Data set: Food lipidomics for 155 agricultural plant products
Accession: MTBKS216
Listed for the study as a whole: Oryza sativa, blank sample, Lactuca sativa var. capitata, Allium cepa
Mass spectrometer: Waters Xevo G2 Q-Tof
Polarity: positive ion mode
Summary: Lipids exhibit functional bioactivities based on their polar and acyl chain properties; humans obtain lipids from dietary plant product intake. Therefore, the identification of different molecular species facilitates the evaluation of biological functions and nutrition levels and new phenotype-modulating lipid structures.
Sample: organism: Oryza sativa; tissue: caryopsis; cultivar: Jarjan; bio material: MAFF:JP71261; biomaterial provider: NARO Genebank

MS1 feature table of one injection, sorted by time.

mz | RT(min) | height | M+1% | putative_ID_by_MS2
531.2410 | 3.73 | 2.1e3 | - |
424.3320 | 3.74 | 1.2e4 | 33 |
423.3252 | 3.74 | 7.3e3 | - |
463.3775 | 3.74 | 3.2e3 | 33 |
439.3904 | 3.76 | 3.4e3 | 34 |
716.5190 | 3.77 | 2.1e3 | - |
171.1433 | 3.78 | 1.8e3 | - |
615.4312 | 3.79 | 1.8e3 | 21 |
633.4497 | 3.79 | 5.0e3 | 44 |
431.3515 | 3.79 | 2.1e3 | 27 |
340.3568 | 3.80 | 7.0e3 | - |
961.5827 | 3.81 | 3.1e3 | 66 |
957.6319 | 3.81 | 2.4e3 | - |
852.5566 | 3.83 | 4.0e4 | 50 | PI 34:2, C43H79O13P [M+NH4]+
835.5305 | 3.83 | 9.9e3 | 63 |
857.5117 | 3.83 | 7.5e3 | - |
650.5270 | 3.83 | 2.3e3 | - |
780.5533 | 3.85 | 1.7e4 | - | PC 36:5, C44H78NO8P [M+H]+
622.4917 | 3.85 | 3.7e3 | - |
430.3770 | 3.85 | 3.5e3 | - |
742.5360 | 3.85 | 2.2e3 | 47 |
650.5373 | 3.85 | 2.2e3 | - |
615.4961 | 3.85 | 1.8e3 | - |
730.5357 | 3.87 | 3.2e4 | 44 | PC 32:2, C40H76NO8P [M+H]+
878.5735 | 3.89 | 1.0e4 | 47 | PI 36:3, C45H81O13P [M+NH4]+
427.3773 | 3.92 | 3.4e4 | 30 | C26H51O4+
444.4032 | 3.92 | 1.4e4 | 27 | C26H54NO4+
688.4913 | 3.94 | 4.6e3 | - |
673.5042 | 3.98 | 3.9e3 | 43 |
723.5169 | 3.98 | 3.6e3 | - |
756.5520 | 4.01 | 1.3e4 | 44 | PC 34:3, C42H78NO8P [M+H]+
958.6463 | 4.01 | 8.1e3 | 56 |
963.6018 | 4.01 | 7.2e3 | - |
706.5371 | 4.02 | 1.1e4 | 39 | PC 30:0, C38H76NO8P [M+H]+
840.6191 | 4.04 | 3.0e3 | 55 |
691.5075 | 4.04 | 2.0e3 | 52 |
782.5677 | 4.06 | 2.9e5 | 50 |
854.5729 | 4.06 | 2.0e4 | 47 | PI 34:1, C43H81O13P [M+NH4]+
804.5522 | 4.06 | 5.3e3 | 49 |
859.5280 | 4.06 | 3.8e3 | 39 |
577.5173 | 4.06 | 2.7e3 | - |
744.5559 | 4.07 | 3.7e3 | 53 |
732.5515 | 4.10 | 8.6e4 | 43 |
794.5732 | 4.10 | 8.0e3 | - |
799.5311 | 4.10 | 2.5e3 | - |
740.5218 | 4.12 | 3.5e4 | 48 | PE 36:4, C41H74NO8P [M+H]+
880.5896 | 4.14 | 5.3e3 | 32 |
650.5369 | 4.14 | 3.3e3 | 58 |
786.5710 | 4.16 | 7.9e3 | - |
766.5580 | 4.16 | 5.2e3 | - |
633.4482 | 4.16 | 4.0e3 | - |
787.5628 | 4.16 | 2.1e3 | - |
934.6389 | 4.19 | 9.6e3 | 58 |
939.5964 | 4.19 | 7.1e3 | 51 |
690.5054 | 4.20 | 3.3e3 | 59 |
758.5655 | 4.22 | 4.5e5 | 47 | C42H80NO8P [M+H]+
780.5473 | 4.22 | 1.2e4 | 43 | C42H80NNaO8P+
399.3601 | 4.22 | 8.7e3 | - |
816.6202 | 4.22 | 4.6e3 | 39 |
560.5024 | 4.22 | 3.5e3 | - |
796.5191 | 4.22 | 2.7e3 | - |
580.5277 | 4.22 | 2.3e3 | - |
960.6595 | 4.26 | 4.4e3 | 56 |
965.6131 | 4.26 | 2.0e3 | 68 |
411.3623 | 4.27 | 6.7e3 | - |
746.5639 | 4.27 | 2.3e3 | - |
784.5810 | 4.30 | 8.7e5 | 48 |
716.5188 | 4.30 | 6.3e4 | 46 | PE 34:2, C39H74NO8P [M+H]+
806.5628 | 4.30 | 1.4e4 | 47 |
842.6333 | 4.30 | 7.4e3 | 54 |
822.5365 | 4.30 | 3.1e3 | - |
797.5935 | 4.33 | 6.7e3 | - |
626.5277 | 4.33 | 2.7e3 | 42 |
738.5031 | 4.33 | 2.5e3 | - |
706.5352 | 4.36 | 2.5e3 | - |
742.5359 | 4.39 | 5.5e4 | 47 | PE 36:3, C41H76NO8P [M+H]+
228.1977 | 4.39 | 2.2e3 | - |
734.5666 | 4.42 | 3.7e4 | 41 |
413.3776 | 4.42 | 1.4e4 | - |
773.5900 | 4.44 | 7.2e3 | - |
732.5467 | 4.44 | 3.0e3 | 59 |
392.2870 | 4.44 | 2.7e3 | - |
427.3760 | 4.44 | 2.0e3 | 37 | C26H51O4+
772.5837 | 4.48 | 6.2e3 | - |
760.5816 | 4.50 | 9.2e5 | 46 | C42H82NO8P [M+H]+
782.5630 | 4.50 | 1.9e4 | 45 | C42H82NNaO8P+
818.6339 | 4.50 | 8.8e3 | - |
430.3792 | 4.50 | 6.5e3 | - |
798.5379 | 4.50 | 4.9e3 | - |
429.3731 | 4.50 | 3.0e3 | - |
786.5976 | 4.57 | 7.7e5 | 47 | C44H85NO8P+
808.5790 | 4.57 | 1.2e4 | 50 |
844.6506 | 4.57 | 6.2e3 | 60 |
824.5547 | 4.57 | 3.4e3 | - |
718.5359 | 4.60 | 4.0e4 | 39 | PE 34:1, C39H76NO8P [M+H]+
740.5200 | 4.60 | 2.4e3 | - |
798.6051 | 4.63 | 4.6e3 | - |
748.5905 | 4.66 | 1.3e4 | - |
770.6114 | 4.68 | 3.0e4 | 49 | C44H83NO9 [M+H]+
744.5510 | 4.68 | 2.8e4 | 46 |
